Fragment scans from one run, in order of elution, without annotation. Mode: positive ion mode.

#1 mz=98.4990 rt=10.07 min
77.9850: 28;
78.9877: 26;
85.9934: 22;
86.9912: 1000;
87.9911: 203;
90.9346: 49;
94.9972: 35;
95.9965: 933;
96.9960: 424

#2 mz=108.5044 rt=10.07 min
77.9852: 106;
85.9933: 67;
86.9913: 1000;
87.9905: 21;
94.9986: 56;
95.9962: 917;
96.9952: 35;
98.0015: 24;
99.9374: 42;
105.0009: 76;
106.0009: 30

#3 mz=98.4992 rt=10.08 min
77.9863: 116;
78.9858: 23;
86.9911: 1000;
87.9908: 137;
90.9348: 60;
94.9986: 42;
95.9964: 921;
96.9966: 346

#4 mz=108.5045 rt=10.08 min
77.9858: 114;
85.9945: 36;
86.9909: 1000;
94.9981: 70;
95.9964: 873;
97.9997: 27;
98.9993: 21;
99.9346: 33;
105.0008: 86

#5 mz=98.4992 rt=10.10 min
77.9849: 98;
85.9944: 21;
86.9912: 1000;
87.9921: 69;
90.9357: 64;
94.9996: 75;
95.9965: 898;
96.9964: 107

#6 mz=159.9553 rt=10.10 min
89.9283: 112;
90.9361: 369;
97.9566: 85;
99.9357: 265;
100.9279: 73;
102.9607: 131;
105.9204: 85;
106.9313: 161;
107.0837: 88;
107.9399: 150;
108.9462: 208;
112.9449: 112;
113.9510: 604;
114.9475: 88;
115.9678: 188;
116.9631: 292;
117.9228: 81;
117.9459: 200;
118.9478: 119;
124.9421: 88;
125.9461: 219;
130.9422: 96;
131.9588: 165;
133.9628: 88;
136.9374: 127;
136.9542: 215;
137.9517: 85;
138.9552: 73;
141.9451: 715;
147.9564: 154;
148.9532: 350;
149.9790: 96;
150.9431: 92;
152.9445: 127;
155.9459: 73;
159.9546: 1000

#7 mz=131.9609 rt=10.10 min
84.9473: 73;
86.0896: 110;
87.9975: 120;
88.9886: 140;
89.9236: 76;
89.9869: 103;
90.8908: 183;
90.9332: 551;
93.9461: 56;
96.9974: 448;
99.9996: 133;
106.0042: 113;
107.0018: 90;
107.9380: 223;
108.9468: 116;
110.9324: 37;
113.9505: 1000;
114.9463: 83;
115.9488: 56;
116.9611: 83;
117.9284: 80;
118.9302: 66;
120.0099: 106;
121.9531: 252;
123.9615: 96;
124.9537: 70;
131.9597: 974

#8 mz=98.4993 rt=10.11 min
77.9852: 86;
85.9936: 49;
86.9915: 1000;
90.9353: 38;
95.0002: 26;
95.9963: 904;
96.9973: 117

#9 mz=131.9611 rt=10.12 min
84.9463: 184;
86.0843: 96;
86.9881: 53;
88.9394: 56;
90.8873: 30;
90.9347: 467;
92.9313: 51;
96.9956: 101;
97.9958: 179;
100.9106: 33;
102.9573: 61;
106.0017: 144;
108.9434: 53;
111.0056: 71;
113.9500: 1000;
114.9454: 58;
115.9534: 106;
116.9595: 121;
117.9327: 53;
118.0079: 88;
121.9527: 290;
123.9455: 51;
131.9605: 955

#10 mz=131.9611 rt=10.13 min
74.9240: 32;
86.0823: 406;
89.9275: 55;
90.8880: 137;
90.9334: 464;
96.9967: 219;
100.9305: 140;
107.9021: 71;
107.9371: 111;
109.0081: 98;
112.9440: 61;
113.9513: 1000;
114.9434: 71;
115.9530: 74;
116.9545: 53;
118.9262: 53;
121.9536: 293;
123.9511: 77;
125.9447: 47;
131.9610: 681

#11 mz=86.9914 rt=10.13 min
76.9908: 390;
83.9988: 267;
84.9963: 333;
86.9912: 1000

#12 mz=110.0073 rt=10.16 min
77.9863: 85;
85.9945: 35;
86.9913: 1000;
87.9917: 33;
94.9998: 30;
95.9966: 801;
96.9965: 30;
99.0006: 65;
99.9350: 26;
105.0015: 88;
106.0033: 22

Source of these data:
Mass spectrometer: maXis
Run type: blank
Method: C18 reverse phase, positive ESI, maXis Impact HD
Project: HMP cultures full set
Accession: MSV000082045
